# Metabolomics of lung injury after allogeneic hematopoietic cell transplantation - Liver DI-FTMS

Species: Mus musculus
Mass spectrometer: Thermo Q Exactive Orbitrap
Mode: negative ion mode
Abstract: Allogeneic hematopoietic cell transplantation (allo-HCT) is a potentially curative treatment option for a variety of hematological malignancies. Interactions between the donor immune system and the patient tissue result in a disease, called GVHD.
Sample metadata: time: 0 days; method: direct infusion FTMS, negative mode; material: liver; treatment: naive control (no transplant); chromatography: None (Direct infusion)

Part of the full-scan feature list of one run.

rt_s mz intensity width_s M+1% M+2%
53 1568.776 6.9e4 38 - -
58 891.722 1.5e5 32 - -
64 1522.691 7.8e4 75 - -
75 745.533 6.5e4 32 - -
75 835.615 5.6e4 38 - -
85 825.568 2.2e5 388 - -
85 860.618 6.9e4 38 - -
96 202.079 5.6e6 22 - -
96 874.583 9.1e4 48 - -
96 1450.796 6.4e4 43 - -
102 799.547 8.6e4 377 - -
102 1272.818 7.0e4 59 - -
107 831.600 8.1e4 48 - -
112 738.542 7.7e4 102 - -
112 801.554 7.6e4 97 - -
118 216.082 8.2e5 119 - -
118 849.579 2.8e5 232 83 -
118 1424.808 9.8e4 393 - -
118 832.603 9.0e4 75 - -
118 913.803 8.7e4 54 - -
118 800.550 8.0e4 92 - -
118 1004.827 6.4e4 27 - -
123 854.593 1.0e5 334 - -
123 924.762 7.8e4 81 - -
128 906.782 1.5e5 86 - -
128 904.775 1.5e5 135 - -
128 917.739 1.5e5 199 - -
134 891.723 2.3e5 70 - -
134 905.772 1.6e5 167 - -
134 901.766 1.3e5 372 - -
134 912.801 1.1e5 167 79 -
134 919.332 7.2e4 70 - -
134 779.566 6.4e4 48 - -
139 899.750 2.0e5 410 - -
139 905.773 1.7e5 345 - -
139 919.753 1.2e5 113 80 -
139 831.584 7.8e4 102 - -
139 874.581 6.7e4 75 - -
139 879.754 6.1e4 27 - -
145 202.079 6.1e6 48 - -
